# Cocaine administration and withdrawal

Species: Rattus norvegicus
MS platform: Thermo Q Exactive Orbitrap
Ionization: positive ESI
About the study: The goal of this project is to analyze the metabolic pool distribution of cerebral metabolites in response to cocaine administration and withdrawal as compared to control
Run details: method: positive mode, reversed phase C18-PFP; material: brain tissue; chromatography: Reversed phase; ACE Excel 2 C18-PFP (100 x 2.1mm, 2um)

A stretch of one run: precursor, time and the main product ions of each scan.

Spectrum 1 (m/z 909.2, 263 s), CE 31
strong (>30%): 790.9 859.1 865.1
medium (5-30%): 507.3 542.4 563.9 777.3 821.5 827.4 841.6 865.9 889.9
weak (<5%): 725.2 890.5

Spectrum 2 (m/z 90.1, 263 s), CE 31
strong (>30%): 62.0 72.1
medium (5-30%): 61.1
weak (<5%): 90.0

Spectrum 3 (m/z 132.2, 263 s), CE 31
strong (>30%): 86.1

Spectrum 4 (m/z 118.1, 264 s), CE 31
strong (>30%): 72.2

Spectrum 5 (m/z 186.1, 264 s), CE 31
strong (>30%): 110.1 158.2 167.1 168.3 169.1
medium (5-30%): 123.1 126.1 139.2 140.2 151.2 153.0 154.1 157.1 170.0

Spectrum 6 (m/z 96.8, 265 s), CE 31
strong (>30%): 55.1 69.1 79.1
medium (5-30%): 67.1 97.2
weak (<5%): 57.2

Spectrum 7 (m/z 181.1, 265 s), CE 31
strong (>30%): 133.2 134.1 149.0
medium (5-30%): 135.1 162.1 163.2
weak (<5%): 132.3

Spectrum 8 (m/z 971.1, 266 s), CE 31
strong (>30%): 889.9 927.2
medium (5-30%): 501.2 557.7 881.2 888.4 921.2 934.5
weak (<5%): 833.2 833.9 883.7 926.6 928.9 942.8

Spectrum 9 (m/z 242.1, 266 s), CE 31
strong (>30%): 225.1

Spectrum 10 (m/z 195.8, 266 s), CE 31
strong (>30%): 151.1 163.1 164.0
medium (5-30%): 91.2 105.0 135.2 150.3 152.1 154.1 167.1 177.1 178.1
weak (<5%): 137.1 149.1

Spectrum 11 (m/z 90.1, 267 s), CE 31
strong (>30%): 61.3 62.1 72.1
medium (5-30%): 60.1 90.2
weak (<5%): 57.9

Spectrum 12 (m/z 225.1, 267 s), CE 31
strong (>30%): 133.2 161.2 207.1
medium (5-30%): 119.1 134.2 165.1 174.1 189.0 208.2
weak (<5%): 162.3 179.1 192.0

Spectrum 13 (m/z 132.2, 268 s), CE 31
strong (>30%): 86.1

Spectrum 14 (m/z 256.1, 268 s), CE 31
strong (>30%): 209.0 211.0 223.0 227.0 237.0 238.3
medium (5-30%): 199.1 210.0 212.0 213.0 224.0 225.0 239.2 256.1

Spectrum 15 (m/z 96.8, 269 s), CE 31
strong (>30%): 55.1 69.2 79.1
medium (5-30%): 67.1
weak (<5%): 97.2

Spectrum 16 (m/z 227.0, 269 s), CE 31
strong (>30%): 133.2 134.2 162.2 208.1 209.1
medium (5-30%): 119.2 120.1 161.2 166.1 167.2 174.2 175.1 190.2 195.1

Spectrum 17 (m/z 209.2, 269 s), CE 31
strong (>30%): 134.1
medium (5-30%): 133.2 135.1

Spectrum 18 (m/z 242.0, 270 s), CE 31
strong (>30%): 225.1

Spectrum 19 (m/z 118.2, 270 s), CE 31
strong (>30%): 72.1

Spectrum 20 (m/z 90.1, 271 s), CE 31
strong (>30%): 62.1 72.0
medium (5-30%): 60.8 61.5
weak (<5%): 57.3

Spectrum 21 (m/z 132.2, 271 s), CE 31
strong (>30%): 86.1

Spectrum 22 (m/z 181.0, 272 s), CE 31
strong (>30%): 133.1 134.1 149.0
medium (5-30%): 132.4 135.1 162.0 163.0

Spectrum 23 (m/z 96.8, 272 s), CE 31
strong (>30%): 55.1 69.2 79.1
medium (5-30%): 67.2 68.6
weak (<5%): 53.4

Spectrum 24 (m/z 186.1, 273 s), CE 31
strong (>30%): 110.1 167.1 168.1 169.0
medium (5-30%): 111.1 123.1 126.1 139.1 140.3 149.2 153.1 154.1 157.1 170.1

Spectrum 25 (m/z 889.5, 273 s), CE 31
strong (>30%): 740.8 808.2 842.3 845.3 872.3 873.3 879.7
medium (5-30%): 707.3 775.2 778.0 824.9 849.1 862.1 874.8

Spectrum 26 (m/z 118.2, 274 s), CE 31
strong (>30%): 72.1

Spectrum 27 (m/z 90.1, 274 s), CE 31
strong (>30%): 61.9 72.0
medium (5-30%): 61.1
weak (<5%): 59.9 90.3

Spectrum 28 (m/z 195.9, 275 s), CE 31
strong (>30%): 164.0
medium (5-30%): 151.1 163.1 167.1 177.1 178.1
weak (<5%): 149.0 154.1 179.1

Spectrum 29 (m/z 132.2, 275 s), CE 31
strong (>30%): 86.1

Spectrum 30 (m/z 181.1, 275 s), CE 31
strong (>30%): 133.2 134.1 149.0
medium (5-30%): 135.1 163.1
weak (<5%): 132.1 162.0
